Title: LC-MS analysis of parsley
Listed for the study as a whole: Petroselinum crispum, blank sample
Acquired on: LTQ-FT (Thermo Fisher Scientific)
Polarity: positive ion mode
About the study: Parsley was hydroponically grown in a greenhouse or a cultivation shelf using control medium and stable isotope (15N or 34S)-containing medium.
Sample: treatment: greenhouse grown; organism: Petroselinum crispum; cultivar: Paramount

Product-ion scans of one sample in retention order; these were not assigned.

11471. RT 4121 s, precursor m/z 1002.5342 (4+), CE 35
624.2196 21.0
770.9711 19.8
779.7987 9.1
838.4919 8.4
840.3287 25.5
864.7969 15.1
914.0486 21.7
960.3783 9.6
1078.8235 27.1
1079.9148 29.1
1080.8561 61.7
1130.0599 31.2
1166.0903 100.0
1215.0710 51.0
1266.4695 11.6
1369.4520 21.6
1370.2644 12.2
1476.0117 9.2

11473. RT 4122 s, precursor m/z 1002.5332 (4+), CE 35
839.4921 18.1
840.3521 33.2
913.8766 30.6
914.9423 31.3
931.8407 24.4
984.4551 16.7
1078.6486 100.0
1080.2416 43.8
1081.1040 41.5
1127.6359 57.2
1129.8336 31.3
1130.6219 21.1
1166.0334 98.7
1186.4661 38.2
1215.0508 41.5
1215.6995 53.8
1368.9943 14.4
1369.8578 28.6

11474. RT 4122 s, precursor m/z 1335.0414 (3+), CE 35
864.5491 44.8
1006.3464 78.0
1009.5343 26.0
1010.1829 33.3
1032.2050 14.3
1063.6532 28.2
1078.3698 62.1
1172.0720 55.1
1172.8855 31.6
1418.8236 34.8
1476.1887 14.4
1491.2845 88.8
1607.6241 36.4
1616.9762 100.0

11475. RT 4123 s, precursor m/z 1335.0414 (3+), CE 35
588.8922 5.3
624.2808 8.0
771.0832 6.9
1036.2373 13.0
1037.2499 6.5
1166.7211 7.0
1167.5276 9.8
1266.3286 5.3
1267.2556 11.4
1268.2097 5.7
1370.1050 59.2
1371.1281 12.1
1419.4760 25.7
1420.2736 25.3
1475.5570 16.9
1476.4916 60.6
1477.2781 5.5
1618.0295 100.0

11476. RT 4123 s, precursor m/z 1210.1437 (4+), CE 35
588.1938 6.8
653.9308 13.4
1036.5640 14.8
1054.5125 7.5
1057.5078 9.2
1155.1233 22.5
1216.0474 12.8
1256.7672 7.3
1261.0906 61.3
1292.8452 7.3
1355.5542 30.3
1387.2203 32.4
1393.0563 28.4
1427.3168 7.9
1476.1016 100.0
1584.4762 9.4
1608.6984 8.7
1889.8434 7.1

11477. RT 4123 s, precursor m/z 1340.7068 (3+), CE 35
604.1779 31.9
622.1730 29.1
707.4227 38.0
771.3865 16.3
787.1453 35.3
887.6172 35.1
1049.4099 51.4
1088.0935 89.1
1168.4041 56.0
1260.7595 27.2
1282.4867 38.5
1322.1339 45.6
1369.8795 100.0
1418.9487 81.9
1426.9774 78.2
1568.6401 67.8
1618.2548 35.3
1625.4314 46.3

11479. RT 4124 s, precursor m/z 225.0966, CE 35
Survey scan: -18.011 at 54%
105.0351 4.2
120.9714 3.0
122.9931 3.5
137.0671 4.2
147.0008 6.6
151.1073 3.7
163.1201 4.7
165.0645 10.5
169.0115 2.5
178.9981 14.1
183.0317 12.9
183.9149 26.4
188.9754 11.6
195.0351 3.1
197.0060 10.0
207.0212 100.0
208.2415 18.7
208.9350 36.9

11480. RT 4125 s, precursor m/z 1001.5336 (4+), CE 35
343.1282 4.1
478.1129 8.2
613.1145 6.4
643.1763 5.8
691.4280 7.7
692.0437 7.5
709.3134 5.9
710.3752 13.2
730.1279 4.0
755.0043 4.1
796.8691 8.4
838.0654 10.1
839.4761 100.0
854.4039 15.7
872.2102 3.6
926.1080 6.7
983.2516 7.7
1962.2743 2.9

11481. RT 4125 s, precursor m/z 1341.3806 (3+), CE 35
869.6345 16.1
1026.2319 14.2
1053.4860 14.6
1088.3601 33.7
1321.2170 19.1
1377.3591 62.5
1427.0485 91.4
1440.7957 9.2
1475.3569 100.0
1475.9847 21.2
1482.9648 20.3
1484.1490 22.2
1540.7169 26.0
1618.1473 11.7
1624.8824 38.6
1625.7281 17.2
1626.6210 15.0
1691.4768 32.6

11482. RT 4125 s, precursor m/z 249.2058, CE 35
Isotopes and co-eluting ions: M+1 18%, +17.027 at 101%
100.8810 7.2
115.0598 26.8
116.9710 9.1
173.0072 100.0
174.9020 5.0
191.1163 4.9
202.8936 2.3
206.9894 2.3
231.0131 18.5

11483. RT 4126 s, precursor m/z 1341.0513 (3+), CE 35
668.4011 24.3
677.4077 27.5
887.3381 14.7
1049.5741 19.1
1188.5338 31.9
1240.7062 25.2
1276.2582 37.4
1369.0642 10.2
1370.0890 11.3
1377.2212 15.8
1427.2162 22.9
1475.9659 100.0
1476.8954 12.4
1673.1495 18.3
1690.1274 28.4
1722.1194 25.1

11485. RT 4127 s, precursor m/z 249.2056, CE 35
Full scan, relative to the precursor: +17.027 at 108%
114.9095 33.0
116.9705 13.8
172.9603 100.0
174.9677 6.9
189.0749 2.2
191.1554 3.1
193.0746 3.3
231.0074 23.5
231.9396 2.7

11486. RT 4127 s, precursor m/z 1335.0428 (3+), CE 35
490.9856 24.6
492.3246 27.8
495.1850 27.9
625.5048 20.8
771.3081 29.0
865.3094 20.7
1082.2231 23.5
1169.1033 26.8
1189.6659 17.4
1305.3638 56.5
1362.3630 22.4
1371.5468 23.5
1419.9517 15.7
1476.5430 100.0
1609.0336 41.8
1617.7875 40.1
1618.7528 14.9
1670.2249 27.1

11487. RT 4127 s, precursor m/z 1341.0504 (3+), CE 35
623.9589 16.3
770.6127 31.8
936.8315 30.9
1036.1083 17.7
1208.6929 23.1
1294.9180 100.0
1297.4415 34.6
1299.0588 75.0
1483.2970 64.7
1484.1371 23.2
1617.1676 11.0
1895.7478 13.6

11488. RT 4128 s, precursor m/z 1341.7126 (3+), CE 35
446.3653 30.0
569.4580 15.0
887.2638 49.7
937.6029 24.4
1015.1005 64.4
1024.3236 48.0
1052.9570 16.9
1084.9678 18.7
1087.9642 37.4
1214.8428 82.4
1284.5148 34.9
1369.5461 24.3
1377.4563 90.3
1419.8033 23.3
1475.7626 100.0
1483.5428 22.4
1625.4937 70.5
1626.5577 37.4

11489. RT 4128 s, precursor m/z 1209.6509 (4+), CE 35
581.5278 6.4
737.3649 5.1
1125.9163 8.3
1157.9270 7.2
1165.1238 5.9
1191.2966 6.1
1255.1554 9.3
1261.0732 13.3
1293.6342 12.5
1387.4619 7.7
1393.1761 14.8
1426.9252 18.6
1463.9520 17.6
1464.5823 5.2
1470.2336 28.4
1470.9642 10.8
1475.9540 100.0
1891.5247 4.8

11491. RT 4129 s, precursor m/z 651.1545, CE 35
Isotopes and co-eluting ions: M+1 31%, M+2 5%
271.0365 100.0
403.2344 2.5
433.0743 4.8
475.1115 2.7
519.0938 61.7
565.0504 4.4

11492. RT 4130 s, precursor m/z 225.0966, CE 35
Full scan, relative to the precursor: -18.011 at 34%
104.9355 7.9
120.8446 3.6
147.0320 9.5
151.1533 3.7
165.0333 12.9
167.0403 4.7
168.9736 3.8
179.0471 14.4
181.2257 3.2
182.9307 13.7
183.9908 25.5
189.0930 20.4
194.9488 3.3
197.1276 15.0
207.0362 100.0
208.0620 16.6
208.9691 40.5
211.0460 5.0

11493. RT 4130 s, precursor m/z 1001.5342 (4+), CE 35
492.0942 19.9
624.0453 25.5
624.8496 28.0
792.3652 28.9
840.4257 37.3
855.4189 20.6
865.9585 25.2
913.3949 29.0
914.2233 55.6
984.3933 63.5
1079.0204 22.1
1080.8320 89.9
1081.6047 25.0
1166.3943 100.0
1215.3878 32.6
1216.0901 37.4
1322.2401 25.5
1370.2856 72.8

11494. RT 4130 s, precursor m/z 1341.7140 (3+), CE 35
524.8265 21.5
527.1688 18.2
993.6334 9.6
1015.3773 28.0
1036.1810 59.9
1088.3087 47.4
1127.8979 20.3
1266.5105 12.7
1268.2998 45.4
1311.7234 48.9
1369.8132 54.5
1387.9542 15.6
1476.2423 84.9
1484.1755 100.0
1484.8252 22.4
1617.9454 29.1
1749.0002 52.1
1991.6447 12.4

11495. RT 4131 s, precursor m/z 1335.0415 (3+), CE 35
491.2302 21.8
673.4240 55.1
998.8639 25.6
1033.3212 31.0
1081.6510 18.3
1131.1049 43.3
1149.4243 29.2
1263.1602 34.5
1304.5820 35.6
1319.2971 48.5
1322.8545 100.0
1370.7609 85.0
1391.6725 19.5
1420.1185 33.7
1561.5573 41.8
1609.7828 87.8
1618.9506 26.7
1822.8274 60.4

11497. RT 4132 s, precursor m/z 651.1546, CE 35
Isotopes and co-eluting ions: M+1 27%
271.0634 100.0
433.1640 6.0
475.1765 2.8
519.1241 57.7
565.1432 6.0

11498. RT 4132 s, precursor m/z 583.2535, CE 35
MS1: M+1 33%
209.0736 2.3
237.0842 2.5
253.1431 2.7
269.1865 5.4
297.1257 100.0
299.1701 9.6
539.4433 5.4
565.2885 21.6
566.3968 4.9

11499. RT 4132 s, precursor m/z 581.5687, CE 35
284.1132 52.1
287.1353 41.0
397.7619 23.0
407.2422 26.5
465.2272 36.2
477.4112 25.7
479.2733 33.8
493.4062 36.5
509.3411 82.3
521.3616 58.9
523.3671 84.7
535.2676 32.5
537.3017 68.6
538.3455 92.8
539.5117 24.0
545.3580 49.0
563.2078 100.0
566.9435 33.3

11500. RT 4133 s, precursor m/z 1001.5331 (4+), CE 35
345.8310 6.9
451.1966 11.3
514.0576 6.6
554.9292 5.4
659.1128 6.9
691.4810 27.9
692.4595 16.8
710.4293 7.9
821.4304 5.3
838.3513 7.4
839.4523 100.0
854.3838 4.9
867.0944 26.3
868.5535 7.3
871.7480 9.1
920.4523 31.6
940.9634 15.9
983.4055 18.3

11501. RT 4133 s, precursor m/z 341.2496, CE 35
120.9519 2.0
135.0392 4.9
146.9814 2.4
149.1324 2.1
161.0305 2.3
295.1896 2.0
305.2780 3.6
323.2405 100.0

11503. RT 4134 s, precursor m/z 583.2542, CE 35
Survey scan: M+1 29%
237.1704 2.8
269.1755 6.6
297.1543 100.0
299.1552 10.3
539.3036 3.9
565.2730 19.8
566.3497 3.7

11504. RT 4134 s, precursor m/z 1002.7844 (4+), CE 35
624.3082 16.4
693.4472 15.1
780.6924 23.6
800.1025 20.2
840.4735 65.0
896.0875 15.1
947.1731 30.4
966.1499 13.8
1079.1528 33.6
1080.3052 19.5
1080.9192 61.2
1081.6577 25.5
1130.0028 50.7
1130.7914 17.1
1156.6077 14.2
1186.7571 19.2
1215.4095 100.0
1249.3434 19.2

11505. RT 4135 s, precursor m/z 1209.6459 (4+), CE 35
654.1975 11.9
892.4131 15.4
1028.1418 9.8
1036.6271 13.4
1155.2319 9.9
1157.7854 12.3
1163.8015 10.0
1168.8026 23.2
1261.4292 14.7
1281.2258 11.1
1303.5483 8.6
1393.7883 29.0
1427.2639 35.9
1442.0836 16.7
1470.2719 57.6
1476.3783 100.0
1477.1355 9.6
1558.3494 17.1

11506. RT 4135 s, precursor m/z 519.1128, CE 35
271.0208 100.0
433.0775 20.4
475.1693 3.6
500.9777 4.7

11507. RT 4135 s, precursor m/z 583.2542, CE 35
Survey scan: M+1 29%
209.1153 2.7
237.1463 2.9
253.2148 2.2
269.1838 4.9
297.1370 100.0
298.1959 38.4
299.1715 9.8
300.1915 3.2
539.4557 4.1
540.3012 4.1
565.3209 12.6
566.3351 16.6
567.3856 2.9

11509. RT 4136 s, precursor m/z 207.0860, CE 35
68.9248 5.8
88.9608 11.8
98.9634 3.5
111.0297 7.4
128.8554 24.2
133.0401 27.1
145.0434 19.7
147.0311 31.6
149.0731 3.2
151.0689 69.3
161.0752 3.1
165.1080 4.4
175.1677 4.8
176.1252 29.7
177.1427 11.2
179.1557 9.5
189.0641 100.0
192.0290 5.3

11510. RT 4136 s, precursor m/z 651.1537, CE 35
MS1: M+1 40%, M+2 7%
271.0676 100.0
272.0362 87.7
421.3715 2.2
433.9936 6.5
476.1127 2.7
519.0773 31.2
520.2314 97.9
566.0621 6.0

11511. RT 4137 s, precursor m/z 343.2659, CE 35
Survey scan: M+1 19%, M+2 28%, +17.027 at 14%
307.1476 3.8
325.2160 100.0

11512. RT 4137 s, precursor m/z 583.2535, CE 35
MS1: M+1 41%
237.1759 2.7
252.9698 3.1
269.0541 5.7
270.2097 2.8
297.1057 100.0
298.1705 45.5
299.1915 14.9
300.2145 3.6
539.4924 3.7
540.3513 3.5
565.2695 15.5
566.2723 17.8
567.2626 3.6

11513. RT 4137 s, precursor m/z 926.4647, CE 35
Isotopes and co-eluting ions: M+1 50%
643.3815 3.8
675.4838 8.0
746.5184 3.2
764.3184 100.0
788.4523 2.7
872.5122 3.4
890.4427 5.4

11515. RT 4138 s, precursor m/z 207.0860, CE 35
68.9138 5.5
82.8857 4.5
89.0232 13.1
111.0649 7.8
128.9613 24.3
133.0033 30.0
144.9711 16.7
146.9332 37.7
148.9541 3.0
150.9932 56.1
165.0329 2.5
174.9750 5.1
176.0857 31.0
177.0702 13.0
179.1739 5.1
189.0738 100.0
191.0396 2.6
192.0344 5.1

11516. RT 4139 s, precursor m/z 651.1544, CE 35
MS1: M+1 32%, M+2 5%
271.0676 100.0
272.1256 86.9
404.2900 2.7
434.1080 4.7
475.5703 2.9
476.2812 2.7
519.2250 28.5
520.2126 74.5
566.1595 11.8
633.5397 4.9
634.2857 4.7

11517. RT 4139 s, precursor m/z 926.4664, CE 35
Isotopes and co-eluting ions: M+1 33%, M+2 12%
643.3456 4.4
675.3763 9.6
746.3603 5.3
764.3381 100.0
788.3542 3.1
872.3807 4.6
890.4844 6.3

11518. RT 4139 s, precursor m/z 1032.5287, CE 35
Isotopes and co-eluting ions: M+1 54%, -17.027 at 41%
618.2384 8.3
619.4402 7.5
707.2649 16.2
708.3254 27.9
713.6587 4.3
750.0423 4.9
781.5061 6.0
800.3368 4.5
852.2996 4.8
869.9069 45.0
870.5961 61.1
881.4468 5.5
885.1586 6.5
903.4641 5.0
912.4041 5.1
996.2988 11.6
1013.6619 18.2
1014.2811 100.0

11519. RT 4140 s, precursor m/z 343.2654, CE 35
307.2222 2.1
325.2177 100.0

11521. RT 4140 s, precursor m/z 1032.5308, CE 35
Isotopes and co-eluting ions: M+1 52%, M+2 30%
503.5329 2.1
585.5335 2.4
619.4902 8.1
679.3470 6.4
707.4829 3.8
708.5030 17.4
815.9752 7.7
852.4938 8.0
869.0448 5.0
870.2278 36.3
885.3583 8.8
912.5933 2.1
951.3912 4.9
996.2522 15.2
1014.2988 100.0

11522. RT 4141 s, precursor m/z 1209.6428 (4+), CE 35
410.1752 24.8
796.4531 18.9
828.3381 40.9
988.4270 61.2
1057.5330 33.5
1163.9360 32.6
1261.1810 100.0
1290.8109 25.0
1469.8035 38.4

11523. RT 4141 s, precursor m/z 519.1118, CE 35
271.0655 100.0
433.1475 24.6
475.1540 5.3
501.2901 2.5

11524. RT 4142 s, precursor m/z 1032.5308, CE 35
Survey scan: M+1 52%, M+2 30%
661.5505 3.8
674.7830 2.7
690.0218 6.9
707.1263 2.7
708.7689 3.1
709.5278 10.0
719.4072 3.5
745.3275 2.0
853.2184 5.7
868.4976 2.5
871.5642 16.3
961.3744 3.8
995.6345 3.2
1015.3369 100.0

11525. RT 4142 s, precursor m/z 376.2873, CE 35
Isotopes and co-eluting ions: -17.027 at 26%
125.1146 5.7
127.0080 8.1
169.1274 6.4
194.9586 12.2
200.9813 7.3
212.8372 8.5
230.2054 8.0
292.7426 8.9
299.2134 14.6
305.2437 8.1
319.3401 11.2
327.3402 11.2
329.1673 7.1
331.1398 8.6
340.1237 7.9
341.2465 35.0
358.3108 100.0
359.1812 62.7

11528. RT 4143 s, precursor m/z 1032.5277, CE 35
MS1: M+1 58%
308.2841 6.9
309.1205 3.7
455.2886 7.1
707.1676 3.2
708.1515 8.8
709.8341 2.9
720.8997 3.6
733.7648 3.0
842.5529 3.5
852.6656 2.7
853.6206 4.2
868.4270 3.0
871.3130 43.0
886.4120 7.4
957.3499 2.8
969.8105 3.6
997.0803 6.9
1015.2625 100.0

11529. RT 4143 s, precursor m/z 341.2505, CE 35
108.8814 2.1
135.0606 2.3
147.0007 2.2
161.0583 2.4
247.2900 4.1
295.1922 2.5
299.1592 2.6
305.1666 3.1
313.2549 2.3
323.2419 100.0

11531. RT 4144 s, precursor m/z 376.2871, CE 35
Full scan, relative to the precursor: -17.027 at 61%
156.9591 13.5
223.1017 10.2
268.8672 30.9
276.9887 12.1
286.2333 10.1
314.2170 23.8
319.1698 32.9
324.9847 11.0
334.7602 19.1
339.2353 16.5
340.7156 37.5
341.3309 21.2
345.9911 13.4
348.2901 75.5
355.2070 17.8
358.2894 100.0
359.1662 24.1
368.4421 9.7

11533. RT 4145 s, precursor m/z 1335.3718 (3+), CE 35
568.1519 27.1
624.2628 16.9
755.2179 13.7
771.2177 16.5
1000.3605 5.8
1154.3329 13.0
1172.4727 18.5
1258.7126 7.2
1261.0358 13.7
1266.2775 5.8
1369.1689 34.7
1369.8951 15.6
1419.4592 11.8
1475.1440 100.0
1616.9768 45.3

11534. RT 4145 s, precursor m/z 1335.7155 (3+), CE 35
770.9225 35.1
868.6512 9.6
1036.3329 54.7
1130.3683 8.1
1167.3345 26.1
1214.5000 12.4
1264.2842 9.8
1266.2676 27.3
1285.7274 10.6
1296.0441 16.7
1306.3092 7.1
1369.2291 52.1
1369.9895 15.9
1418.6947 53.7
1475.2633 65.1
1475.9359 32.3
1616.9252 100.0
1690.2987 10.7

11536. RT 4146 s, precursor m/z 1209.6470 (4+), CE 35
709.5927 61.2
1047.1403 38.3
1077.5175 16.6
1098.4155 20.2
1104.0061 23.0
1145.3302 65.5
1171.6960 79.8
1186.8499 100.0

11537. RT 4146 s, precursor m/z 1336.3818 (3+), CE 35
624.2102 17.7
771.0576 22.0
1036.0226 27.3
1036.9916 29.2
1080.7515 14.6
1167.4236 11.9
1214.9340 17.3
1266.4495 25.8
1369.0928 18.9
1370.0437 77.2
1419.0277 41.6
1419.7499 31.3
1475.6261 82.8
1476.2614 87.7
1524.9562 12.9
1608.8942 12.2
1617.0114 14.5
1617.7421 100.0

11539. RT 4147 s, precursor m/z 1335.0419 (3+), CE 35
771.1063 12.5
794.3992 5.8
1035.8927 25.5
1080.3185 10.7
1127.7083 8.6
1214.7656 17.1
1215.4132 8.2
1282.1113 5.1
1310.2749 5.7
1369.5675 30.9
1370.3284 5.1
1418.7030 17.4
1419.4794 24.5
1475.5280 100.0
1616.6519 19.8
1617.3274 58.3
1618.0663 6.8
1748.3303 5.0

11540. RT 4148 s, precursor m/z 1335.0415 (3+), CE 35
771.0734 8.9
1036.0448 9.6
1036.7565 5.6
1080.1583 5.5
1127.2136 5.3
1127.9120 7.7
1167.1619 24.1
1266.2703 33.5
1267.3616 8.2
1369.1857 73.1
1370.1056 8.8
1418.6222 44.1
1475.2950 100.0
1483.4353 10.6
1511.3319 6.4
1617.0161 61.1
1619.8013 5.4
1744.7438 5.9

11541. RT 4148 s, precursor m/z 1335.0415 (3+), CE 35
492.5146 14.5
671.1833 15.6
829.5967 23.7
951.9447 10.6
1008.0664 14.3
1078.1113 15.1
1097.6311 27.8
1154.9924 6.0
1280.2704 9.2
1418.6089 100.0

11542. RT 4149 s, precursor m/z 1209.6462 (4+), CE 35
762.5059 6.0
813.3780 10.1
867.4056 7.7
1020.8103 4.4
1036.6571 7.2
1047.2783 7.8
1193.9603 14.7
1235.9326 5.3
1261.1444 11.9
1284.6566 5.8
1353.4122 17.4
1355.4023 8.1
1426.6510 20.4
1458.4208 13.2
1475.7792 100.0
1477.1786 18.1
1642.8158 13.5
1834.6434 13.0

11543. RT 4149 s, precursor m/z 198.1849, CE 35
68.9506 42.7
70.9814 15.1
78.9766 20.9
81.0112 38.9
82.9309 100.0
85.9770 16.1
92.9714 42.3
94.9630 35.8
96.9048 73.1
99.9389 34.3
107.0062 53.3
111.0066 25.2
114.0795 32.5
120.9869 44.4
125.0677 19.7
128.0095 21.3
156.0269 12.5
180.1796 32.6

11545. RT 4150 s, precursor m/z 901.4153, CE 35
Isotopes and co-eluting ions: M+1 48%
618.3391 5.5
650.3028 13.2
721.3931 9.5
739.2712 100.0
847.3869 2.7
865.3990 4.6

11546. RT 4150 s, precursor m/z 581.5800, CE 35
287.2688 54.3
321.0477 19.4
341.2404 21.2
367.4017 19.5
373.1122 28.8
417.1244 28.1
449.1715 92.9
479.4250 23.9
507.1724 22.6
508.9982 34.9
523.3748 38.8
537.6716 27.1
538.3217 100.0
545.2229 27.0
562.9600 50.0
564.0220 52.8
565.0561 20.3
567.0660 34.3

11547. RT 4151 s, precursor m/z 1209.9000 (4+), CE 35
594.9004 24.7
900.5359 18.3
902.2617 25.1
905.2134 18.9
1032.4446 8.9
1054.6433 9.3
1163.4978 28.3
1165.6523 24.5
1261.0123 44.0
1261.6226 25.1
1359.6880 9.7
1426.6348 10.7
1455.9188 18.1
1469.9161 11.0
1475.7906 100.0
1487.6764 9.2
1693.2224 36.7
1765.5198 17.4

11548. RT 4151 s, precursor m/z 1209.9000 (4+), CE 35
441.1033 8.0
877.9811 6.3
959.6825 14.9
1102.8159 21.9
1175.6516 7.7
1255.5638 6.8
1261.5127 25.1
1366.2631 7.5
1384.4821 9.0
1393.6385 12.1
1459.7736 7.4
1463.8688 9.4
1470.2994 13.8
1476.3049 100.0
1516.7485 6.3
1756.3983 10.8
1891.3419 6.4
1900.1119 8.0

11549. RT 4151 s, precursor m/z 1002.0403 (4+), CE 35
568.9971 15.9
674.4218 11.4
691.4441 14.7
692.4446 23.0
701.5039 13.4
719.6203 9.7
838.5167 17.0
839.3976 100.0
840.4991 28.4
854.4377 21.1
913.8524 9.6
970.3596 11.0
1078.9408 18.8
1080.6177 20.4
1127.4510 12.2
1166.0375 11.9
1172.3695 25.0
1227.6082 13.9

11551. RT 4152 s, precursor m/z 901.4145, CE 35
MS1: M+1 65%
618.4260 4.4
650.3344 15.1
721.3913 7.2
739.2608 100.0
763.3828 2.7
847.1855 2.1
865.2722 2.6
883.3051 2.1

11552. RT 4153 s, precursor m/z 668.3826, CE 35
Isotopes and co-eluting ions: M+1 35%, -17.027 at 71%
327.2281 19.1
349.2349 24.2
425.2310 55.9
439.3634 24.4
452.2145 18.9
453.3165 100.0
458.2151 21.4
467.0865 20.6
469.3152 20.9
470.8945 35.7
488.9440 36.2
491.4689 19.4
497.0942 25.1
506.4478 22.2
624.2413 21.5
632.9342 23.1
649.8682 47.6
650.5856 68.5

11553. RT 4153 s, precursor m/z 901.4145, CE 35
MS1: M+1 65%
618.4236 2.1
650.4459 4.8
651.3721 11.7
721.6501 3.6
722.4263 7.3
739.4474 21.9
740.3531 100.0
848.4210 2.5
866.2758 2.8
884.3364 2.1

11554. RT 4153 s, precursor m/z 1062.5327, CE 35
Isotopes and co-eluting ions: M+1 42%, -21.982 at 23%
689.4576 3.7
735.4884 6.2
753.2499 2.3
864.2549 6.1
915.3477 4.2
1008.6368 3.6
1026.3866 67.9
1043.6967 9.2
1044.3547 100.0

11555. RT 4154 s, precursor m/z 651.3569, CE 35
271.0535 100.0
403.0858 2.1
432.9875 4.1
475.0881 2.6
519.1141 63.8
565.0782 5.9

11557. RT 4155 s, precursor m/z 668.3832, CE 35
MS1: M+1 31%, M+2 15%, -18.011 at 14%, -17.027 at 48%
271.0674 36.8
288.2175 65.9
326.7516 62.8
425.0822 27.5
453.4846 64.1
457.4141 44.8
471.3445 45.2
488.3434 34.3
489.2339 23.7
496.1122 23.0
506.1945 79.4
534.1213 20.5
595.9796 25.7
622.2715 33.9
633.2673 84.2
637.3680 19.4
649.7427 32.1
650.6664 100.0

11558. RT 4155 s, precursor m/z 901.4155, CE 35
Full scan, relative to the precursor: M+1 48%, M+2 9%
619.3524 4.0
650.2388 3.4
651.3036 9.5
705.3680 2.9
722.2769 7.2
739.2469 14.6
740.3350 100.0
764.4268 2.1
830.3707 2.1
866.4614 2.8

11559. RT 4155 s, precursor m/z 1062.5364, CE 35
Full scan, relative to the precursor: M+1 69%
864.3018 7.4
900.1810 3.6
933.1528 3.5
1008.5159 5.3
1026.3605 62.5
1044.2355 100.0

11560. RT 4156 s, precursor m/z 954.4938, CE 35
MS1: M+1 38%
671.4297 7.0
703.4289 14.1
774.3964 9.1
792.3207 100.0
816.3795 4.3
900.4321 4.4
918.5018 5.8

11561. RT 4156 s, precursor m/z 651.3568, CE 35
271.0475 100.0
433.1369 5.6
475.2148 3.6
519.1735 59.6
565.0110 4.7

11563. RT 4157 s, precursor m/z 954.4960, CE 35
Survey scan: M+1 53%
671.3777 7.6
703.4926 11.2
774.2872 8.1
792.3677 100.0
816.5421 3.6
834.3997 2.0
882.4718 2.6
900.4532 3.4
918.5092 5.4
